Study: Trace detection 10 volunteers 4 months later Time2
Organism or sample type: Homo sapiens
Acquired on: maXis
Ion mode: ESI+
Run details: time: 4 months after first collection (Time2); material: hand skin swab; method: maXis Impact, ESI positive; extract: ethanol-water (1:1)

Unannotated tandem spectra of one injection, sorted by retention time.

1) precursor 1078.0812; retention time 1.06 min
[153.0683,13],[156.0622,8],[157.0831,100],[158.0887,11],[159.0876,11],[419.9006,5],[464.3878,9],[493.1649,10],[510.1206,11],[516.9216,8],[549.5054,12],[648.9252,9],[706.8275,14],[723.3627,4],[754.8945,6],[788.5793,14],[804.4805,9],[805.4574,11],[834.9753,7],[854.4507,12],[883.3007,7],[899.8923,7],[928.9777,6],[943.9915,10],[944.9812,6],[946.0154,7],[1020.8905,11]

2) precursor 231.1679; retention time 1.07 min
[79.0708,8],[85.0519,76],[86.0968,87],[95.0464,16],[118.0826,77],[122.0999,52],[141.0895,84],[142.9299,49],[144.9571,61],[144.9954,72],[145.9484,45],[149.9572,81],[154.9974,59],[157.1156,23],[158.9546,47],[166.1657,81],[169.0049,59],[183.9905,72],[184.1228,85],[187.0264,77],[188.9775,59],[195.0667,59],[196.1383,83],[201.1339,36],[209.0110,44],[209.0847,100],[215.1407,49],[231.1644,71]

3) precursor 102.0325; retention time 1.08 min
[79.0172,70],[84.9577,16],[88.0236,100],[90.0496,15],[91.0252,22],[92.0245,14],[96.0190,4],[97.0269,67],[100.0247,19]

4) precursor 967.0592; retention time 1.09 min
[191.0680,32],[229.9296,44],[249.0566,28],[359.9467,31],[430.9837,39],[432.4683,30],[443.9835,38],[471.9493,39],[482.9862,27],[565.9669,30],[648.0381,48],[692.1001,30],[696.0115,28],[698.0659,32],[711.9742,35],[716.8788,29],[722.8058,30],[735.4399,34],[783.4123,41],[789.8594,29],[792.0087,27],[820.1069,35],[856.5284,28],[899.0922,33],[922.0181,100],[922.9808,36],[923.0275,56],[923.9918,36]

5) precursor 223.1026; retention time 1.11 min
[111.0829,32],[120.0802,100],[134.9984,43],[137.1365,24],[139.0355,45],[141.9559,30],[144.8852,21],[147.0251,38],[150.0936,55],[156.9834,45],[159.9583,43],[162.1597,24],[165.0873,49],[165.1308,43],[166.0821,42],[179.0780,25],[180.1209,51],[183.1033,48],[187.1461,30],[189.0185,27],[190.0268,49],[193.0207,30],[201.0971,30],[201.1423,63],[205.1589,34],[211.1108,43],[215.0560,29],[223.1012,89]

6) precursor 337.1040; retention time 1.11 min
[118.9948,33],[134.0428,37],[157.0782,25],[204.0486,45],[210.9749,44],[217.0745,25],[223.0927,33],[233.0363,22],[235.0489,26],[237.0762,33],[253.0760,43],[258.0647,25],[269.0788,30],[278.0916,29],[279.0183,28],[294.2195,34],[294.9642,35],[307.1952,34],[311.1811,29],[314.9348,36],[314.9702,31],[318.1322,27],[319.2798,31],[332.8926,19],[334.9838,24],[335.0348,15],[335.1805,35],[337.1029,100]

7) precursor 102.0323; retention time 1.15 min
[79.0166,100],[84.9581,13],[88.0217,53],[91.0250,11],[96.0151,4],[97.0284,57],[98.0362,14],[99.0062,13],[100.0287,16]

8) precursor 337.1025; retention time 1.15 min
[114.0602,89],[136.0758,72],[141.0989,64],[166.9439,26],[183.0980,53],[185.0123,64],[195.0083,89],[203.0577,39],[206.9702,9],[210.9663,32],[223.1005,84],[229.0463,87],[241.9643,49],[243.0522,53],[245.0762,76],[246.9898,79],[264.0780,58],[284.9470,88],[286.8449,100],[288.0234,72],[298.0313,50],[306.0313,26],[312.9989,38],[322.9174,33],[327.0001,47],[328.0014,45],[335.1546,51]

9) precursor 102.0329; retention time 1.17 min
[79.0162,76],[82.0232,24],[84.9570,21],[88.0218,100],[88.0662,18],[91.0248,40],[95.0172,24],[97.0272,92],[100.0286,17]

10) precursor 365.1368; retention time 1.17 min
[166.0937,56],[188.0674,55],[206.9243,45],[235.1373,31],[243.2599,37],[249.1588,13],[251.0158,17],[251.1230,55],[261.2330,24],[275.0432,33],[276.0839,29],[281.1765,36],[300.8828,34],[303.1551,41],[304.6991,63],[305.2378,100],[309.0081,32],[321.1244,47],[323.2213,53],[327.9724,23],[331.9127,46],[332.4133,24],[341.2524,50],[342.1611,23],[346.8116,5],[362.6892,13],[363.1949,51],[365.1326,80]

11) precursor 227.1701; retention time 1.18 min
[89.0664,57],[99.0834,52],[99.9688,46],[101.9627,61],[109.0617,48],[114.0947,59],[116.0712,50],[125.0956,43],[140.9924,49],[141.9535,40],[143.0059,66],[143.9653,57],[154.0497,49],[161.9658,92],[163.9589,42],[167.9997,44],[174.0377,61],[184.9847,46],[186.9473,46],[192.0982,63],[193.0206,45],[196.1214,43],[202.9924,45],[206.0320,42],[209.1568,59],[209.1835,62],[209.9816,61],[227.1722,100]

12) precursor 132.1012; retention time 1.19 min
[86.0954,60],[97.9790,54],[98.0086,5],[98.0618,58],[98.0953,25],[102.0149,53],[103.0569,53],[109.0347,51],[111.0178,100],[112.0204,65],[113.0570,54],[114.1018,54],[115.0827,63],[116.0755,41],[132.0989,88]

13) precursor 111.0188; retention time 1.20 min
[79.0201,100],[81.9458,21],[88.0233,20],[93.9011,22],[97.0043,65],[99.0150,85],[99.9410,51],[101.0223,27],[108.9079,10],[109.0180,73],[109.0347,64],[111.0200,79]

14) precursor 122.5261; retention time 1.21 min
[79.0165,100],[80.0169,24],[82.0287,41],[86.9547,21],[86.9881,35],[88.0206,54],[88.9688,33],[91.0257,42],[91.9557,11],[95.0560,41],[100.0333,88],[106.0032,39],[110.8544,48],[111.0367,12],[112.0457,51]

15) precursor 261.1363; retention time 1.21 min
[82.0287,26],[101.0604,34],[109.0742,43],[114.0943,33],[132.0983,100],[170.1140,36],[179.0301,28],[180.9526,29],[189.9335,28],[191.0212,31],[192.9999,56],[196.7659,25],[197.0452,26],[197.1402,40],[198.1026,37],[199.0309,30],[199.0646,35],[211.0125,24],[221.1340,43],[221.9960,29],[222.1206,23],[238.1745,36],[242.1811,33],[243.1608,29],[244.0989,29],[245.0706,37],[247.1150,33],[261.1370,61]

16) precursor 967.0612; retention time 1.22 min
[183.0926,26],[229.9206,22],[245.9400,23],[250.0583,20],[253.1013,18],[299.0595,24],[439.9961,20],[543.9630,17],[548.9269,21],[566.9877,18],[591.0848,20],[612.0197,21],[638.9257,18],[677.9944,20],[682.7131,21],[695.4078,17],[789.9861,26],[792.9724,22],[822.7593,28],[860.0211,18],[876.9240,17],[920.8004,18],[922.0051,100],[922.9996,23],[924.0123,22],[942.0222,24],[957.5951,18],[962.4357,25]

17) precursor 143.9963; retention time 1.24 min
[84.9579,100],[85.0298,28],[97.9929,33],[99.0775,29],[104.0115,62],[107.0796,34],[111.0472,34],[115.9576,24],[117.9771,26],[118.0480,34],[120.9764,36],[122.0158,58],[125.0912,26],[125.9879,38],[126.0993,44],[126.9859,34],[127.0554,30],[134.0727,40],[139.8322,30],[140.0441,22],[140.1242,16],[141.9773,22],[143.9974,91]

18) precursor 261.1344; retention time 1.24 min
[90.9489,16],[115.0699,17],[116.9284,14],[132.1104,24],[170.1191,22],[171.0653,18],[174.0378,24],[175.0000,7],[179.9259,16],[198.1082,16],[199.0477,18],[211.1339,15],[215.0034,25],[221.0895,11],[221.9782,24],[225.0817,17],[234.0765,20],[238.1131,25],[239.0014,6],[239.0353,14],[244.1237,15],[254.8774,14],[257.9720,19],[261.1312,100]

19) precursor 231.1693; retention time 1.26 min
[86.0945,78],[87.0940,35],[107.0878,39],[110.0720,31],[116.0455,24],[117.0704,25],[118.0868,28],[125.0667,19],[143.9571,32],[147.9870,20],[149.0178,21],[154.1708,42],[156.1118,16],[158.9569,24],[184.1172,23],[185.1015,36],[187.0263,38],[187.0453,19],[188.8926,40],[189.0294,28],[189.9608,18],[190.9551,30],[191.0019,29],[198.1241,34],[205.1303,38],[210.1258,30],[213.1572,30],[231.1703,100]

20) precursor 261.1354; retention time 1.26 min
[84.0435,59],[112.0772,58],[115.0827,47],[132.1053,64],[137.1038,63],[146.9936,52],[148.1105,44],[152.9820,55],[159.0900,64],[165.1333,71],[169.0151,56],[169.0875,51],[183.0979,100],[185.0122,48],[191.0211,60],[198.1389,53],[202.0096,53],[221.0362,63],[221.0717,44],[232.0772,57],[237.0301,88],[241.0641,45],[244.0552,62],[244.1143,67],[244.1361,52],[244.1858,45],[245.1259,59],[251.1671,60]

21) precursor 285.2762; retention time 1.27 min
[111.1122,48],[139.0683,44],[149.1344,43],[155.0171,31],[175.1053,40],[180.0060,40],[180.9766,35],[181.0515,38],[194.0062,34],[197.1121,34],[211.9067,24],[216.0552,44],[217.0773,52],[220.9889,12],[222.0078,44],[225.1443,36],[226.1083,40],[237.1037,26],[243.2382,43],[249.9700,43],[253.2088,32],[263.8838,13],[264.0390,25],[268.1686,30],[268.8730,60],[285.2725,100]

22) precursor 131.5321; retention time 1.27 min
[84.9564,74],[85.0628,71],[86.0921,85],[101.0063,64],[113.9636,100],[114.1093,69],[115.0187,75],[116.9692,49]

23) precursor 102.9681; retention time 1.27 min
[79.0170,51],[84.9587,17],[88.0219,100],[88.0924,11],[90.0212,30],[91.0248,21],[97.0251,31],[99.0239,14],[99.9012,24],[99.9410,13],[100.0320,26],[100.0624,6],[100.9103,15]

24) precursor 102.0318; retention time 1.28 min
[79.0174,100],[79.0752,5],[88.0212,56],[88.0457,16],[89.8834,5],[90.9432,5],[91.0286,13],[91.1065,7],[97.0290,30],[100.0322,13]

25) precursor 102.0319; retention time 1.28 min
[79.0159,80],[84.9590,22],[88.0232,100],[91.0268,25],[97.0276,27],[100.0325,9]

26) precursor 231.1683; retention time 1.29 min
[86.0957,48],[97.0984,66],[100.9883,36],[132.0981,67],[134.9381,60],[156.1440,70],[158.9619,67],[167.9610,61],[174.0691,72],[176.9747,91],[177.0860,69],[180.0326,78],[184.1187,88],[185.1718,100],[187.1296,34],[189.0156,94],[189.9799,64],[190.0815,100],[191.0210,57],[204.0143,90],[205.0048,63],[207.1361,93],[213.0786,43],[214.9886,81]

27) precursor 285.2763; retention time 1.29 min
[103.0709,27],[116.1076,48],[118.9383,44],[120.0849,52],[135.0445,20],[156.0744,48],[167.0003,39],[173.1513,60],[183.1139,35],[185.1068,36],[190.0238,31],[190.8698,37],[197.0869,40],[199.9921,41],[210.9805,39],[215.0499,9],[223.0943,42],[243.2194,48],[244.0147,35],[251.0030,48],[262.9437,31],[279.0878,33],[279.9363,31],[285.2766,100]

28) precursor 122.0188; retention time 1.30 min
[81.8682,8],[84.9564,31],[86.9918,35],[90.9412,11],[100.0305,41],[104.0093,37],[105.0687,40],[109.0304,37],[111.0325,29],[122.0185,100]

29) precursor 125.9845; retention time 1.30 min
[84.9591,100],[85.9609,24],[88.0232,40],[96.9925,29],[106.0441,38],[111.9929,29],[115.0256,31],[115.0421,40],[115.1488,21],[117.0531,11],[117.9916,17],[124.0453,41]

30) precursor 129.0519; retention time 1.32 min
[77.8737,44],[81.0169,17],[84.0416,26],[101.0577,66],[103.0487,42],[105.0402,46],[108.0352,43],[109.0388,54],[110.9738,39],[111.0415,100],[114.0431,39],[114.9674,39],[117.0510,47],[118.0436,30]

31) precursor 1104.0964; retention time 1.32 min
[181.0801,43],[183.0983,100],[184.0955,20],[205.0675,30],[265.1429,20],[413.9751,20],[544.5846,31],[550.9146,26],[606.9192,20],[647.4652,21],[652.0715,17],[667.0368,24],[715.5734,31],[718.8886,26],[738.4865,19],[777.9510,24],[798.1360,26],[809.1490,24],[818.9155,35],[840.4235,18],[845.1497,21],[890.0259,41],[907.9271,22],[922.0199,40],[922.0864,19],[923.0294,19],[927.4742,30],[1051.8597,23]

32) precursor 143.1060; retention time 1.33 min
[83.0194,50],[84.9583,67],[113.9625,85],[114.0964,50],[115.9641,31],[119.0230,52],[124.9933,49],[125.0906,68],[125.9870,97],[126.0993,43],[143.1023,100]

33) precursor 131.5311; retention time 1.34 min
[86.0925,35],[88.0177,9],[97.9869,35],[100.0187,48],[104.0513,35],[109.0181,100],[113.9650,52],[114.1027,84],[114.1367,12],[115.0102,50],[115.0892,42],[117.0532,32]

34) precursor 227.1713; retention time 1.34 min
[84.0399,59],[85.1014,60],[95.0463,43],[99.9669,86],[114.0904,51],[115.0882,79],[118.0869,65],[119.9694,45],[127.1093,100],[136.0735,47],[140.9936,44],[143.9592,43],[145.9291,49],[153.9461,52],[167.0004,60],[182.0706,45],[183.9850,49],[184.9581,46],[184.9929,49],[186.0125,51],[186.9804,58],[191.1395,50],[195.0750,64],[203.0236,51],[204.9651,48],[209.1577,57],[210.0422,48],[225.0876,70]

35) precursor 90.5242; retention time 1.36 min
[77.9985,54],[79.0193,100],[79.5103,43],[81.5211,46],[88.0222,43],[90.5261,54]

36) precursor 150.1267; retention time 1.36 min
[100.9564,3],[103.0407,4],[105.0358,5],[108.8996,3],[110.0094,4],[114.9867,3],[125.0366,5],[128.0191,12],[130.9843,4],[132.0069,6],[132.0479,5],[135.1053,3],[137.0270,3],[139.0308,1],[140.0276,5],[140.8909,3],[141.0539,4],[145.8810,3],[148.0379,4],[150.1272,100]

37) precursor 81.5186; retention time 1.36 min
[79.0165,100]

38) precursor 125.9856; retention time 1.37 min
[81.0671,100],[84.9575,84],[92.0225,38],[109.0617,62],[114.0177,71],[115.0294,84]

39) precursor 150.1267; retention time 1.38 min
[88.0139,6],[96.0033,5],[101.9426,2],[102.0451,3],[104.0086,4],[110.0063,3],[116.0798,4],[128.0219,3],[130.9615,3],[132.0038,11],[133.0101,3],[134.0635,1],[148.0355,3],[150.1275,100]

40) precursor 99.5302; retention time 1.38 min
[79.0159,100],[91.0343,23],[97.0060,77]

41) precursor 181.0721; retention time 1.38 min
[84.9546,6],[97.9651,13],[108.0560,4],[111.9677,6],[113.9599,6],[115.9790,5],[124.0500,17],[124.0804,6],[134.0381,8],[137.0852,7],[138.0625,6],[139.9875,11],[141.9592,7],[145.9218,5],[146.9333,6],[149.0445,7],[159.9706,11],[162.0938,4],[162.9666,4],[163.0664,5],[163.9411,8],[163.9615,5],[164.0609,7],[165.0872,8],[177.9874,7],[181.0721,100]

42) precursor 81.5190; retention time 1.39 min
[79.0177,100],[79.5174,31]

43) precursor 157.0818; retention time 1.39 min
[95.9760,20],[106.9973,18],[110.0675,19],[115.9619,15],[116.9800,17],[121.0312,21],[126.9679,17],[128.9852,13],[130.0112,17],[131.0048,14],[133.0583,15],[135.0053,20],[136.0688,11],[139.0754,17],[147.0274,17],[147.0661,21],[147.1457,4],[157.0815,100]

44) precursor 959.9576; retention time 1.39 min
[235.0549,26],[388.9479,38],[450.0890,30],[500.9516,31],[518.2434,39],[534.3502,20],[559.0635,16],[604.6907,37],[607.1499,16],[611.0056,24],[649.0312,30],[666.9600,24],[673.9323,16],[710.8859,26],[749.4630,28],[749.5339,18],[769.5258,33],[773.0189,24],[823.9640,17],[827.9506,25],[897.0701,35],[898.8950,22],[902.0028,35],[922.0325,43],[940.9836,56],[944.0142,19],[957.9766,48],[959.9645,100]

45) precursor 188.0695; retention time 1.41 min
[91.0514,9],[97.9683,22],[103.9599,12],[114.0857,13],[118.0646,11],[125.9802,13],[126.0077,12],[126.0901,11],[127.0935,13],[130.9733,14],[141.0941,13],[141.9772,10],[143.0702,9],[144.0780,19],[144.8803,10],[145.9541,14],[146.0605,56],[147.0654,9],[148.9595,11],[149.0348,12],[163.9665,9],[166.1091,12],[170.0596,11],[171.0548,10],[177.8655,11],[181.9551,13],[181.9819,9],[188.0734,100]

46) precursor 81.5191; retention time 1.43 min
[79.0159,100]

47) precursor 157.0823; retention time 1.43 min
[95.9721,11],[100.9923,18],[106.9954,15],[110.0720,18],[115.9619,18],[116.9735,14],[117.0833,9],[134.0220,19],[134.0542,16],[139.0730,17],[139.9687,5],[147.8539,2],[157.0826,100]

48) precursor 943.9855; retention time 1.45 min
[255.1316,22],[336.1210,21],[351.3965,18],[362.9204,17],[417.0300,24],[495.4742,21],[562.9428,17],[576.9493,28],[605.9293,23],[612.0340,10],[625.1511,28],[656.7403,14],[677.9939,16],[683.7114,20],[685.4402,16],[689.9756,17],[718.8887,12],[765.4456,10],[788.0589,19],[805.8746,25],[835.6245,15],[850.8932,13],[874.0143,10],[894.0740,12],[899.0319,10],[902.0898,16],[940.9589,26],[943.9868,100]

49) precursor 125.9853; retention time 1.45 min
[84.9608,100],[97.9948,45],[104.0776,13],[110.9717,13],[114.0219,45],[115.0272,42],[125.9876,47]

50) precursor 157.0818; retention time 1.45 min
[97.0082,29],[97.0592,13],[105.1116,31],[110.0553,41],[111.0766,31],[123.0406,34],[124.0471,31],[126.0077,28],[130.0134,36],[133.0468,33],[133.9805,36],[139.0800,24],[140.9593,17],[142.0057,25],[142.9821,28],[157.0828,100]

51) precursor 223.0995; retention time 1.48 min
[97.9671,19],[101.9425,38],[113.9645,24],[120.0850,33],[125.0555,24],[159.9646,29],[166.0831,94],[177.1098,44],[182.9858,41],[183.1004,15],[191.0678,13],[198.0408,10],[198.9605,28],[200.0765,21],[205.0931,28],[206.2005,28],[219.0905,47],[223.0968,100]
